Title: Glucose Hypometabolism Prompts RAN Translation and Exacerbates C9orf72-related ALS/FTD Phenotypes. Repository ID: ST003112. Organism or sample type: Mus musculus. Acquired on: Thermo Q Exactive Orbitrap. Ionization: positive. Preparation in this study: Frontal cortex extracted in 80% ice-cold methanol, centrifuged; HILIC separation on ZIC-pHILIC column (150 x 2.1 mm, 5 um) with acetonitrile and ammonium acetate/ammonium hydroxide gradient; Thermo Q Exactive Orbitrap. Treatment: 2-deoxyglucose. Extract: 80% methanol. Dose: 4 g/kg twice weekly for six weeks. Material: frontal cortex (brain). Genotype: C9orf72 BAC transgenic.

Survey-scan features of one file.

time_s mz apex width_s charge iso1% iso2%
763 103.086 1.4e6 19 1 4 -
763 255.096 8.5e5 38 - - -
765 132.076 4.9e7 4 1 4 -
765 133.071 2.0e6 6 1 3 -
765 123.055 1.5e6 205 1 7 -
765 205.104 1.0e6 6 - - -
772 163.132 4.1e6 99 - - -
777 83.060 2.2e6 5 - - -
779 437.132 7.2e5 13 1 18 5
785 427.094 1.1e6 14 1 15 8
796 189.159 1.9e7 16 1 9 1
798 364.064 1.1e7 14 1 11 2
799 152.056 7.8e5 14 1 5 -
800 147.076 4.9e6 44 - - -
801 83.060 2.4e6 14 - - -
804 83.060 2.5e6 21 - - -
805 584.087 8.5e5 12 1 19 5
816 277.102 2.5e7 13 1 11 1
820 163.132 4.2e6 44 - - -
829 191.138 7.5e5 14 1 9 -
831 613.157 2.5e6 13 1 25 9
832 147.076 3.4e6 40 - - -
837 118.086 1.4e6 84 - - -
846 83.060 1.7e6 8 - - -
848 133.097 6.9e5 17 - - -
849 163.132 4.5e6 32 - - -
849 238.037 7.8e5 12 1 7 4
850 161.128 2.7e6 8 - - -
854 246.180 3.6e6 16 1 12 1
859 305.097 1.7e7 11 1 12 2
859 327.078 5.6e6 13 1 12 2
859 631.168 3.3e6 10 1 25 6
859 148.060 3.1e6 14 1 5 -
859 343.052 6.7e5 14 1 13 9
861 163.132 4.4e6 5 - - -
864 161.128 1.1e7 11 - - -
864 355.017 2.1e6 13 1 8 3
865 83.060 2.0e6 23 - - -
868 161.128 1.1e7 9 1 8 -
868 144.101 1.5e6 19 1 8 -
873 163.132 4.6e6 14 - - -
874 118.086 1.4e6 12 - - -
876 147.076 3.7e6 21 - - -
881 444.030 9.6e5 20 1 11 3
885 144.982 9.7e5 159 - - -
887 163.132 4.5e6 14 - - -
889 147.076 3.3e6 5 - - -
889 83.060 1.8e6 8 - - -
893 114.091 1.6e6 345 - - -
897 147.076 3.0e6 13 - - -
897 123.055 1.4e6 187 - - -
897 161.128 8.8e5 19 - - -
898 136.061 8.7e5 187 - - -
907 156.076 1.0e6 41 1 8 -
907 358.199 6.5e5 13 1 15 4
908 147.112 2.1e7 17 1 0 -
908 130.086 3.6e6 17 1 7 -
908 148.116 1.4e6 17 1 2 -
915 147.076 2.4e6 28 - - -
915 234.076 7.8e5 28 1 7 4
917 181.028 8.7e5 271 1 7 -
920 215.015 1.1e6 11 1 6 -
923 118.086 1.5e6 72 1 6 -
935 175.118 5.7e7 23 1 7 -
935 464.079 1.6e6 12 1 15 4
935 176.116 8.2e5 24 1 7 -
937 83.060 1.7e6 138 - - -
938 171.149 1.0e6 19 - - -
950 130.159 1.5e6 373 - - -
950 112.087 6.7e5 274 - - -
962 171.149 9.8e5 104 - - -
1029 234.076 1.2e6 34 - - -
1044 163.132 5.1e6 161 - - -
1044 180.159 1.4e6 432 1 9 -
1052 105.042 7.2e5 107 - - -
1671 124.086 2.7e7 6 - - -
1671 123.079 1.1e7 6 - - -
1671 149.082 1.2e6 7 - - -
1671 161.082 7.0e5 7 - - -
1693 123.079 1.5e7 6 - - -
1693 154.158 3.0e6 6 - - -
1693 163.132 2.6e6 8 - - -
1693 125.090 1.2e6 4 - - -
1693 149.082 1.1e6 6 - - -
